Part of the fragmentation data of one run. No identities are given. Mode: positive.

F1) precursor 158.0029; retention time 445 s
peak_list <- data.frame(m_z = c(97.0076, 106.9919, 120.0236, 125.0025, 130.0080, 148.0185, 158.0028),
  relInt = c(12, 20, 3, 100, 7, 24, 12))

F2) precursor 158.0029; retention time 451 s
peak_list <- data.frame(m_z = c(97.0076, 106.9919, 125.0025, 130.0079, 148.0185, 158.0029),
  relInt = c(11, 18, 100, 8, 23, 10))

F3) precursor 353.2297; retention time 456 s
peak_list <- data.frame(m_z = c(95.0858, 123.0414, 146.8604, 181.0836, 202.0777, 203.0837, 259.7186, 264.7336, 295.1511, 353.2294),
  relInt = c(4, 5, 4, 7, 100, 22, 4, 4, 4, 45))

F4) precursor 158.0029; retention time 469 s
peak_list <- data.frame(m_z = c(57.0698, 97.0075, 102.0913, 106.9919, 125.0025, 130.0080, 148.0185, 158.0029),
  relInt = c(4, 13, 15, 19, 100, 7, 28, 12))

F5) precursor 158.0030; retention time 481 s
peak_list <- data.frame(m_z = c(97.0076, 102.0914, 106.9920, 125.0025, 130.0080, 148.0185, 158.0028),
  relInt = c(12, 9, 18, 100, 7, 25, 12))

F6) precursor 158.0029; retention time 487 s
peak_list <- data.frame(m_z = c(97.0076, 102.0913, 106.9919, 120.0235, 125.0025, 130.0080, 148.0185, 158.0027),
  relInt = c(12, 9, 17, 3, 100, 9, 26, 12))

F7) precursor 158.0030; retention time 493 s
peak_list <- data.frame(m_z = c(97.0075, 102.0912, 106.9919, 125.0025, 130.0079, 148.0185, 158.0029),
  relInt = c(11, 8, 16, 100, 9, 25, 12))

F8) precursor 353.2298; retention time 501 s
peak_list <- data.frame(m_z = c(109.1011, 123.0417, 123.0805, 141.0182, 181.0841, 202.0777, 203.0826, 223.0941, 295.1517, 353.2299),
  relInt = c(3, 4, 4, 3, 3, 68, 13, 6, 3, 100))

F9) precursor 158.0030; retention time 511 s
peak_list <- data.frame(m_z = c(97.0076, 102.0913, 106.9919, 120.0234, 125.0025, 130.0080, 148.0185, 158.0029),
  relInt = c(11, 8, 19, 3, 100, 8, 27, 12))

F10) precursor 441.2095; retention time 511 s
peak_list <- data.frame(m_z = c(123.0417, 123.0806, 137.0575, 202.0777, 203.0843, 237.1094, 251.1257, 311.1471, 367.1750, 441.2097),
  relInt = c(17, 5, 9, 100, 15, 6, 8, 6, 4, 9))

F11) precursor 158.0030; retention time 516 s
peak_list <- data.frame(m_z = c(97.0075, 102.0913, 106.9919, 120.0235, 125.0025, 130.0077, 148.0184, 158.0029),
  relInt = c(11, 8, 20, 3, 100, 8, 29, 12))

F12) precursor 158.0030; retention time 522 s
peak_list <- data.frame(m_z = c(78.9970, 97.0076, 102.0912, 106.9919, 125.0025, 130.0080, 148.0185, 158.0029),
  relInt = c(4, 12, 9, 31, 100, 9, 22, 13))

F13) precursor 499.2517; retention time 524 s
peak_list <- data.frame(m_z = c(123.0416, 137.0576, 181.0838, 202.0777, 203.0821, 237.1103, 239.1256, 255.1201, 371.1265, 499.2488),
  relInt = c(15, 5, 8, 100, 16, 4, 5, 4, 3, 17))

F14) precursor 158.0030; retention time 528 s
peak_list <- data.frame(m_z = c(97.0076, 102.0915, 106.9919, 120.0235, 125.0025, 130.0080, 148.0185, 158.0029),
  relInt = c(12, 9, 16, 3, 100, 8, 30, 12))

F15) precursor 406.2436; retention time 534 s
peak_list <- data.frame(m_z = c(67.0821, 95.1259, 202.0777, 203.0816, 240.2127, 325.9669, 371.0452, 402.1135),
  relInt = c(4, 4, 100, 16, 3, 3, 4, 3))

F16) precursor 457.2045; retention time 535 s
peak_list <- data.frame(m_z = c(121.0624, 123.0416, 137.0573, 164.0811, 197.0790, 202.0777, 203.0840, 267.1213, 327.1410, 457.2051),
  relInt = c(7, 24, 40, 7, 7, 100, 16, 4, 6, 6))

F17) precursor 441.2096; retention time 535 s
peak_list <- data.frame(m_z = c(121.0626, 123.0416, 137.0574, 181.0842, 193.0842, 202.0777, 203.0814, 237.1094, 311.1469, 441.2096),
  relInt = c(5, 20, 12, 7, 5, 100, 15, 7, 6, 20))

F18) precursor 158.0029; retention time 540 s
peak_list <- data.frame(m_z = c(78.9971, 97.0077, 102.0914, 106.9919, 125.0026, 130.0079, 148.0186, 158.0028),
  relInt = c(4, 12, 12, 31, 100, 10, 25, 13))

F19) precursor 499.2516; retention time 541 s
peak_list <- data.frame(m_z = c(123.0415, 137.0573, 181.0836, 197.0786, 202.0777, 203.0834, 237.1113, 251.1262, 369.1891, 499.2526),
  relInt = c(13, 8, 7, 4, 100, 17, 4, 4, 4, 15))

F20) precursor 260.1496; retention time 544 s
peak_list <- data.frame(m_z = c(56.9610, 62.0142, 71.0070, 80.8719, 109.0366, 155.9743, 165.0905, 202.0777, 203.0827),
  relInt = c(3, 3, 3, 3, 3, 4, 3, 100, 17))

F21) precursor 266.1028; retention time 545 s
peak_list <- data.frame(m_z = c(202.0777, 203.0832, 223.7793),
  relInt = c(100, 19, 3))

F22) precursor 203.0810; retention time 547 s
peak_list <- data.frame(m_z = c(69.0697, 119.0855, 133.1010, 147.1167, 151.0863, 161.0955, 161.1327, 175.1125, 185.1323, 203.0820),
  relInt = c(6, 10, 9, 7, 6, 8, 11, 13, 15, 100))

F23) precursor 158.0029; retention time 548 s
peak_list <- data.frame(m_z = c(78.9970, 97.0075, 102.0912, 106.9919, 125.0025, 130.0078, 148.0185, 158.0027),
  relInt = c(3, 11, 12, 33, 100, 9, 23, 11))

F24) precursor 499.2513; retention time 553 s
peak_list <- data.frame(m_z = c(93.9546, 97.0650, 123.0416, 137.0575, 181.0841, 202.0777, 203.0813, 239.1262, 309.1685, 499.2496),
  relInt = c(4, 4, 15, 8, 4, 100, 16, 4, 5, 20))

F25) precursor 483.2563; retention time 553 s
peak_list <- data.frame(m_z = c(123.0419, 137.0575, 181.0838, 195.0994, 202.0777, 203.0824, 237.1098, 295.1515, 353.1913, 483.2560),
  relInt = c(15, 8, 5, 7, 100, 17, 10, 7, 6, 29))

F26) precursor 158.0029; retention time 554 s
peak_list <- data.frame(m_z = c(57.0698, 97.0076, 102.0914, 106.9919, 120.0236, 125.0025, 130.0081, 148.0184, 158.0025),
  relInt = c(4, 11, 13, 40, 4, 100, 9, 32, 13))

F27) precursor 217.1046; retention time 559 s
peak_list <- data.frame(m_z = c(121.1014, 133.1012, 175.1116, 189.1278, 199.1116, 202.0777, 203.0826, 217.1048),
  relInt = c(3, 3, 4, 3, 4, 80, 9, 100))

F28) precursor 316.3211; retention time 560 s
peak_list <- data.frame(m_z = c(95.0857, 202.0777, 203.0826, 280.2353, 316.3210),
  relInt = c(4, 100, 13, 4, 67))

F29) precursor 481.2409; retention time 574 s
peak_list <- data.frame(m_z = c(123.0418, 202.0777, 203.0825, 237.1104, 251.1257, 277.1402, 291.1566, 351.1767, 421.2574, 481.2391),
  relInt = c(12, 100, 13, 8, 5, 5, 6, 7, 6, 25))

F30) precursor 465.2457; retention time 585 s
peak_list <- data.frame(m_z = c(97.0649, 123.0420, 123.0808, 193.0831, 202.0777, 203.0824, 277.1409, 293.1375, 405.2227, 465.2461),
  relInt = c(5, 11, 6, 4, 100, 13, 7, 4, 4, 31))

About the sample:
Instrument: Orbitrap Exploris 480
Sample: method: Pos mode, MS2, Orbitrap Exploris 480, C18; run type: pooled QC
Dataset: DOM Interlab Ring Trial LCMS - Lab 26
